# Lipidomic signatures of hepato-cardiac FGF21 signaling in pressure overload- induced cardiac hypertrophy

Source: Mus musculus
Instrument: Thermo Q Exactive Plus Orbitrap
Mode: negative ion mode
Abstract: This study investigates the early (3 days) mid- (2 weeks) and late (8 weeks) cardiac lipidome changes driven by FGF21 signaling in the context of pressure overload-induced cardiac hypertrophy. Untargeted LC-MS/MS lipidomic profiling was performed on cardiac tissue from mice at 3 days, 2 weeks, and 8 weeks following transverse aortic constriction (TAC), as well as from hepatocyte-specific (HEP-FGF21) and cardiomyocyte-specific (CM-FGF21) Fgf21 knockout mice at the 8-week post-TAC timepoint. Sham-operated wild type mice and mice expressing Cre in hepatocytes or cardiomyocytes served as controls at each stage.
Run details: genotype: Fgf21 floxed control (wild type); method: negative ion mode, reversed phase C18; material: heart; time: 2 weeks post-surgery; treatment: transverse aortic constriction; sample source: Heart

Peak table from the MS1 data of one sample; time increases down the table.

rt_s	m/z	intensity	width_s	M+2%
108	551.0335	7.2e4	24	-
108	211.0007	6.8e4	14	-
108	682.3401	3.0e5	8	-
108	341.8579	2.6e5	24	-
108	819.2171	1.4e5	8	-
108	469.0298	8.9e4	24	-
108	182.9864	7.4e4	26	-
108	239.0143	6.8e4	11	-
109	472.3646	2.2e5	8	-
109	283.2645	1.8e5	8	-
109	636.3500	1.4e5	9	-
109	314.8609	1.3e5	12	-
109	245.0043	9.1e4	22	-
109	415.0214	9.0e4	26	-
109	298.8657	6.7e4	12	-
109	321.0181	9.8e4	6	-
109	248.9991	9.5e4	7	-
109	220.8868	9.4e4	7	-
109	595.3823	9.3e4	8	-
109	403.0216	8.0e4	30	-
110	226.9944	1.4e5	26	-
110	234.9996	8.9e4	27	-
111	332.8273	1.6e5	21	-
111	501.0363	8.0e4	23	-
111	564.3314	7.3e4	18	-
111	594.3784	3.2e5	8	-
111	368.9996	8.9e4	13	-
112	456.1616	3.4e5	6	-
112	301.9560	8.3e4	8	-
112	257.0053	7.4e4	17	-
113	498.3807	1.5e5	9	-
113	447.0278	8.5e4	24	-
113	197.8558	8.3e4	9	-
113	401.8813	2.2e5	6	-
113	570.1388	1.5e5	5	-
113	425.1647	7.3e4	2	-
113	190.8874	7.0e4	22	-
114	472.1564	1.0e5	6	-
114	309.2805	1.0e5	8	-
114	212.9972	1.0e5	4	-
114	456.8332	8.0e4	66	-
115	219.8322	1.3e5	7	-
115	277.8749	8.0e4	8	-
115	583.2570	6.9e4	7	-
116	327.1276	7.0e4	5	-
118	373.0109	1.1e5	26	-
118	437.0233	8.8e4	24	-
118	308.9982	7.6e4	26	-
118	401.0425	6.7e4	9	-
119	337.0299	9.4e4	10	-
119	192.9885	9.2e4	25	-
119	230.9883	8.8e4	15	-
119	355.0203	1.4e5	12	-
119	262.9952	1.0e5	18	-
119	412.1929	7.0e4	7	-
119	429.0371	7.0e4	12	-
119	244.9852	7.0e4	24	-
120	429.1955	1.8e5	7	-
120	667.5333	1.6e5	6	-
120	241.0103	1.5e5	24	-
120	503.1552	1.0e5	5	-
120	333.0188	8.4e4	11	-
120	529.0309	7.3e4	25	-
120	500.1562	7.1e4	8	-
120	349.0136	6.9e4	26	-
120	601.0312	6.9e4	24	-
121	212.9973	1.0e5	7	-
121	223.0195	7.6e4	10	-
121	451.0392	7.2e4	24	-
121	273.0170	1.3e5	22	-
121	387.0268	9.5e4	10	-
121	419.0330	8.0e4	22	-
122	486.1932	2.0e5	7	-
122	291.0075	1.2e5	24	-
122	369.0360	8.2e4	10	-
122	289.0119	8.2e4	22	-
122	529.1207	7.8e4	7	-
122	193.0861	6.6e4	10	-
122	547.0218	6.7e4	34	-
122	577.0320	6.6e4	20	-
124	303.2334	1.2e5	6	-
124	341.0043	1.2e5	23	-
124	487.0207	9.0e4	26	-
124	397.0309	8.0e4	24	-
124	323.0139	1.2e5	24	-
124	186.9978	9.8e4	24	-
124	465.0181	8.7e4	26	-
124	305.0232	7.6e4	25	-
124	479.0340	6.7e4	24	-
125	432.1615	1.1e5	6	-
125	212.9973	8.3e4	4	-
129	229.8612	7.6e4	47	-
129	429.1744	1.1e5	6	-
130	197.8558	8.3e4	44	-
131	554.3834	1.5e5	8	-
132	401.8813	1.7e5	48	-
132	212.9972	7.3e4	4	-
133	424.1567	7.3e4	5	-
134	408.1615	2.1e5	6	-
134	522.1387	7.4e4	5	-
